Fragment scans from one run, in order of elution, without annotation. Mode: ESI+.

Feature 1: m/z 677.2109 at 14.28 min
strong (>30%): 447.279 677.206
medium (5-30%): 132.999 243.162 253.886 331.219 379.754 438.783 445.262 446.283 458.304 517.319 525.841 545.351 593.632 601.376 604.881 610.390 612.383 632.407 641.417 644.910 662.736 663.997 670.943 674.986 675.354 675.468

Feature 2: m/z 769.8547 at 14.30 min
strong (>30%): 769.851
medium (5-30%): 55.082 132.988 158.967 195.808 230.919 345.197 349.208 479.959 496.879 507.265 523.685 533.348 552.693 610.081 613.408 624.638 628.434 687.150 691.686 717.737 725.013 725.242 726.454 728.008 728.150 728.988 735.747 736.482 744.041 750.259 750.722 750.826 767.573

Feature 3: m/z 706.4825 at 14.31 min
strong (>30%): 706.481
medium (5-30%): 137.102 151.084 175.134 215.139 380.232 400.763 447.303 479.327 498.655 513.979 528.043 550.676 553.365 563.391 581.024 583.887 620.085 631.061 688.925 691.728 699.381 702.384 702.472 702.742 702.967 703.461 703.711 703.970 704.226 704.455 704.495 704.648

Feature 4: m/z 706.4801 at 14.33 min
strong (>30%): 706.479
medium (5-30%): 117.092 172.982 186.122 275.848 359.228 379.731 407.244 408.256 409.272 447.286 453.281 458.329 541.328 575.372 587.740 612.935 644.107 650.948 687.218 688.763 689.191 689.451 691.738 691.983 692.237 692.438 702.721 702.976 703.232 703.467 703.719 703.960 704.215 704.493

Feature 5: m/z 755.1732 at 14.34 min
strong (>30%): 755.178
medium (5-30%): 99.091 288.203 320.874 367.716 369.214 373.240 395.739 428.289 438.310 438.777 467.318 475.305 480.308 490.339 504.334 528.358 611.910 624.066 707.250 713.477 713.724 713.982 714.722 735.984 736.287 736.760 739.000 739.240 739.732 739.834 739.985 740.500 752.222 753.439 753.512

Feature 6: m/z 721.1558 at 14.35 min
strong (>30%): 721.155
medium (5-30%): 191.135 291.014 308.335 318.205 351.227 380.237 400.998 426.281 469.991 479.972 484.660 493.654 515.993 532.676 562.404 628.069 656.453 662.915 677.735 701.023 702.487 702.737 702.965 703.011 703.242 717.698 717.757 718.504 718.755 719.262

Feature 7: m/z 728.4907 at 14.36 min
strong (>30%): 725.492 725.966 728.495
medium (5-30%): 215.139 218.924 256.161 342.220 359.217 388.731 396.848 400.886 438.785 446.027 453.794 481.206 521.559 567.019 570.052 612.422 619.426 695.706 706.153 706.413 706.477 713.458 717.981 718.498 723.094 724.708 724.749 725.218 725.726

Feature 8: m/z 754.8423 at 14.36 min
strong (>30%): 754.843
medium (5-30%): 137.116 137.956 206.142 286.955 366.244 415.924 423.270 424.258 424.725 477.559 502.354 522.337 535.077 565.045 568.371 613.403 670.989 713.725 713.961 714.014 714.510 714.987 715.216 715.467 724.518 735.773 739.000 739.249 739.500 739.595 750.776 750.826 751.011 751.241 752.238

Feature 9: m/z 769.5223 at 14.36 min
strong (>30%): 725.991 769.519
medium (5-30%): 134.087 219.800 370.787 380.744 388.746 395.909 450.949 460.791 493.349 504.780 509.000 512.657 525.348 533.361 613.422 634.405 652.681 687.964 719.475 724.500 725.713 727.972 728.020 728.208 740.494 750.035 751.021 751.130 751.495 753.751 753.991 754.461 766.288 766.519

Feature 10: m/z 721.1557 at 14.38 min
strong (>30%): 721.156
medium (5-30%): 175.127 179.119 243.936 313.698 331.201 352.217 353.798 389.257 397.261 425.940 429.785 431.292 439.803 467.298 498.668 513.023 526.361 570.370 609.073 680.691 681.456 681.709 692.790 702.710 702.747 702.991 703.475 703.961 704.965 717.272 717.521 718.207 718.471 718.732 719.102

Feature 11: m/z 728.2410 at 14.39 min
strong (>30%): 725.485 726.236 728.239
medium (5-30%): 107.971 155.147 402.266 449.957 451.282 454.799 459.958 467.290 476.842 568.708 589.082 641.407 661.440 687.202 687.953 688.434 706.149 706.465 712.664 713.471 713.712 714.227 724.727 724.983 725.224 725.618 725.965 726.448 726.538

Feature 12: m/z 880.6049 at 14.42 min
strong (>30%): 880.597
medium (5-30%): 117.957 184.891 225.029 243.942 288.967 295.168 302.967 313.184 336.806 342.222 368.800 388.844 438.272 464.828 467.333 487.333 524.372 554.371 639.070 654.991 680.940 691.706 740.532 761.008 789.047 795.534 803.903 838.595 843.582 860.922 861.245 861.636 876.990 877.099

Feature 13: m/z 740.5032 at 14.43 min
strong (>30%): 740.501
medium (5-30%): 226.944 249.047 275.996 315.190 352.213 405.270 425.944 459.954 463.285 467.294 467.811 469.978 480.303 562.852 583.357 641.407 687.122 691.978 702.747 703.230 719.133 721.173 724.471 725.000 725.257 726.523 726.759 728.220 735.131 735.217 738.691

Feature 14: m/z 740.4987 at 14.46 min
strong (>30%): 738.993 740.503
medium (5-30%): 107.965 226.953 313.177 360.901 378.224 401.923 410.249 416.931 421.230 455.309 469.310 481.822 512.689 519.335 554.365 606.391 631.081 696.695 698.096 707.207 707.710 724.977 725.234 727.902 728.251 728.482 736.746 736.816 738.821

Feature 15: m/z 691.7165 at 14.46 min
strong (>30%): 651.426 691.714
medium (5-30%): 107.963 141.847 165.101 184.889 188.910 200.974 209.116 216.923 284.820 436.262 438.276 489.819 496.847 500.309 524.988 552.709 576.361 576.885 656.755 676.952 677.185 677.957 678.698 680.467 687.932 688.220 688.472 688.575 689.439 689.491 689.651 689.858

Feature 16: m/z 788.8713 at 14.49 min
strong (>30%): 786.788 788.860
medium (5-30%): 223.138 226.959 247.821 272.740 272.979 310.948 352.818 403.736 409.255 420.274 554.287 606.365 620.700 623.087 635.418 645.087 657.372 738.437 740.505 744.219 744.958 747.486 750.263 750.501 753.494 769.487 769.829 773.300 776.020 780.406 784.143 785.507 786.528 787.276

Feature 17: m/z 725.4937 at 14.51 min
strong (>30%): 725.491
medium (5-30%): 149.002 211.028 228.816 288.200 325.837 388.249 401.250 436.271 438.302 445.283 504.655 543.674 570.737 609.388 612.654 649.436 652.758 667.782 668.451 670.114 680.940 699.507 706.948 707.684 713.488 721.671 722.233 722.488

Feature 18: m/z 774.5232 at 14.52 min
strong (>30%): 774.529
medium (5-30%): 228.819 233.175 322.205 396.936 422.763 448.810 467.811 483.808 509.014 509.450 516.323 518.859 525.859 577.867 583.900 643.415 666.189 679.944 686.936 692.775 703.703 706.964 707.451 720.212 727.994 740.695 751.769 754.243 755.359 772.003 772.274 772.527 772.791 772.861

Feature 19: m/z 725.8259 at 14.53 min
strong (>30%): 725.828
medium (5-30%): 156.989 196.131 206.142 215.136 388.747 409.268 437.777 455.284 461.175 532.025 540.357 547.380 554.850 558.329 591.393 621.449 647.733 682.229 685.453 704.997 707.492 719.897

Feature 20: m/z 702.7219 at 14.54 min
strong (>30%): 702.724
medium (5-30%): 226.953 295.147 311.176 344.217 345.211 366.218 379.235 380.240 409.758 415.924 423.762 439.291 467.295 548.008 663.151 666.204 682.442 684.934 691.738 693.461 699.470 700.456

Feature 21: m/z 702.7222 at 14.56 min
strong (>30%): 702.719
medium (5-30%): 108.087 158.966 166.125 175.062 175.135 179.116 292.184 402.758 409.273 409.991 411.253 467.309 482.290 506.324 512.189 517.332 525.363 528.354 542.324 613.920 659.405 663.443 666.245 681.953 690.838 699.701 700.449

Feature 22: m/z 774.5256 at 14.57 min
strong (>30%): 772.535 774.518
medium (5-30%): 108.085 163.021 206.145 247.830 268.940 320.855 395.814 409.761 415.944 424.274 447.284 507.300 523.657 540.847 598.977 633.919 634.425 713.748 713.971 714.934 717.481 721.142 729.966 753.543 754.226 754.986 759.499 761.156 761.513 771.962 772.008 772.272 772.786

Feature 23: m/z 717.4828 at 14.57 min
strong (>30%): 226.956 677.222 702.721 713.984 714.476 717.483
medium (5-30%): 108.087 272.184 298.184 363.891 380.230 406.862 408.264 409.272 411.920 423.066 436.279 445.292 454.969 494.242 499.806 504.663 525.348 552.372 554.862 576.915 578.331 631.938 686.795 702.465 703.239 713.497 713.743 714.220 714.770

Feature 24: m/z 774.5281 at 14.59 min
strong (>30%): 774.524
medium (5-30%): 99.077 129.038 233.175 342.801 354.978 373.740 396.238 410.277 423.266 426.265 467.294 468.651 518.346 525.991 532.011 605.901 621.424 637.768 681.927 728.734 729.973 732.473 732.733 738.481 740.499 740.735 747.121 750.492 754.008 754.237 772.032 772.274 772.747

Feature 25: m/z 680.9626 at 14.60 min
strong (>30%): 226.953 389.238 599.377 666.445 677.468 677.711 680.954
medium (5-30%): 117.088 159.121 166.123 247.830 351.216 365.122 412.950 438.281 438.331 468.315 470.311 493.358 562.687 583.899 594.058 628.534 641.437 666.208 677.190 677.432 678.223

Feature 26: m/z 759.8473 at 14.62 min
strong (>30%): 431.263 740.166 759.843
medium (5-30%): 134.998 179.119 216.920 238.914 318.149 372.894 409.266 439.778 456.282 464.292 469.979 480.316 490.332 659.936 685.956 699.212 716.974 717.032 717.228 718.499 721.722 722.516 725.804 729.525 737.994 740.504 742.266 743.716 744.001 747.949 755.079 757.077 757.997

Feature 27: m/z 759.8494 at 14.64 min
strong (>30%): 759.851
medium (5-30%): 132.983 184.078 226.953 244.157 287.181 343.206 431.280 489.304 491.005 547.691 573.360 587.374 592.047 596.438 650.096 703.455 706.472 713.828 716.992 717.238 717.484 718.468 728.230 728.563 739.206 740.498 742.538 742.739 742.982 743.281 743.719 744.024 745.888 756.458 757.773

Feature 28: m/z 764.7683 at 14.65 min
strong (>30%): 764.759
medium (5-30%): 115.071 132.990 226.950 337.007 339.232 373.248 388.747 424.278 538.369 635.403 680.992 692.209 706.483 713.951 718.974 721.461 725.491 727.989 740.175 740.570 740.842 744.763 746.045 746.687 746.970 749.081 750.220 750.270 750.523 751.000 751.289 754.528 761.016 761.305 762.750

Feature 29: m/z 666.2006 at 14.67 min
strong (>30%): 666.203
medium (5-30%): 186.124 216.921 226.949 243.937 256.910 286.861 325.030 358.230 367.217 389.243 405.242 408.977 409.267 435.278 435.963 495.806 497.324 600.543 647.379 648.443 648.950 658.108 662.383 663.180

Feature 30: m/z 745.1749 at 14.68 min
strong (>30%): 707.197 727.973 742.498 742.743 742.998 743.232 743.261 743.479 745.172
medium (5-30%): 107.967 132.995 166.126 209.130 243.942 380.235 386.999 431.272 439.277 442.282 489.344 513.663 654.793 694.930 702.706 703.476 705.491 706.241 720.736 725.505 726.178 728.248 728.482 728.711 729.714 732.480 738.815

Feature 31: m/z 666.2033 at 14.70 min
strong (>30%): 666.203
medium (5-30%): 128.956 151.091 157.137 216.016 226.951 232.091 256.907 273.694 325.899 368.212 381.731 389.255 394.339 408.257 409.778 465.309 496.356 525.353 554.386 583.369 585.061 612.397 622.631 626.450 641.461 648.439 649.411 661.042 662.757 662.943 663.427 663.473 663.746

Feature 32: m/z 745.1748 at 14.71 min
strong (>30%): 742.755 745.171
medium (5-30%): 115.077 268.996 360.206 431.285 433.262 493.336 495.824 496.830 554.995 581.379 598.391 671.496 679.467 691.461 702.733 702.977 703.246 706.234 708.050 714.222 725.492 726.174 726.249 728.235 728.509 740.219 742.502 742.668 742.991 743.234 743.273 743.484

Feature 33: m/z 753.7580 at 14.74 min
strong (>30%): 170.952 209.790 233.184 402.266 425.953 426.943 431.282 547.370 656.414 656.995 710.459 710.692 711.384 713.732 738.977 750.496 750.535 750.763 750.858 751.498 753.757
medium (5-30%): 223.813 342.204 351.213 373.255 429.975 495.274 576.390 713.478 738.987 739.012 739.515 739.777 740.030 750.003 751.115

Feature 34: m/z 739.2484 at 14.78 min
strong (>30%): 739.247
medium (5-30%): 134.082 151.000 286.857 313.191 351.224 371.891 374.221 380.234 437.281 438.276 463.966 467.325 469.323 553.341 554.357 554.995 565.703 575.725 577.379 628.399 680.436 699.227 699.496 700.207 710.042 716.798 721.718 722.473 726.797

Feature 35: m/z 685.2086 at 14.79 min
strong (>30%): 133.001 161.116 216.924 242.924 243.936 329.169 377.918 387.249 409.270 429.950 438.277 481.822 484.999 507.332 507.991 516.880 527.023 532.024 548.982 604.744 641.221 647.409 649.172 665.936 666.201 666.468 666.694 666.923 667.221 670.422 670.686 681.402 681.963 682.702 685.206

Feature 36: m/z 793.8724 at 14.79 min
strong (>30%): 753.735 793.874
medium (5-30%): 216.911 226.953 296.088 343.926 412.829 461.877 495.340 496.311 525.001 529.681 540.856 572.368 677.693 691.471 739.038 750.493 754.769 760.114 761.959 774.188 775.790 776.043 777.241 778.545 779.011 790.302 790.442 790.567 790.793 790.944 791.017 791.063 791.279 791.778

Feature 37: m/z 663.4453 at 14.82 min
strong (>30%): 137.105 158.961 175.138 184.881 186.131 289.154 324.901 342.219 353.230 397.265 438.277 453.282 453.820 454.965 473.968 516.315 522.351 551.333 584.099 607.407 623.043 631.997 648.433 648.927 659.692 660.218 660.448 663.442

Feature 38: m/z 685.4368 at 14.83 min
strong (>30%): 685.444
medium (5-30%): 212.857 216.931 266.177 371.251 392.259 411.932 449.960 454.270 459.293 488.298 491.305 497.971 509.846 527.367 532.351 533.334 547.359 554.379 595.578 634.431 665.945 666.195 666.460 666.708 681.720 682.151 682.697

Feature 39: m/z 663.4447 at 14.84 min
strong (>30%): 158.964 186.128 274.913 288.958 307.885 324.899 363.231 409.259 410.273 438.292 439.200 453.968 454.291 468.009 495.268 525.873 551.324 552.338 554.855 583.397 584.397 608.411 628.095 648.403 648.678 652.687 661.487 661.786 663.445

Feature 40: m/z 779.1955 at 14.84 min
strong (>30%): 765.231 776.029 779.201
medium (5-30%): 134.999 243.153 291.022 346.777 425.743 431.256 467.295 520.338 551.676 563.037 576.868 592.377 609.756 662.947 681.211 725.462 726.181 732.017 733.498 739.521 743.015 744.106 758.518 759.849 759.895 760.190 760.520 764.746 765.010 765.083 765.285 776.265 777.012

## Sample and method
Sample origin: Mus musculus
Acquired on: maXis
Preparation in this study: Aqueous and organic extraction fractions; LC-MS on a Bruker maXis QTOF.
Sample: material: stool; extract: aqueous
Data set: Mouse dataset
MassIVE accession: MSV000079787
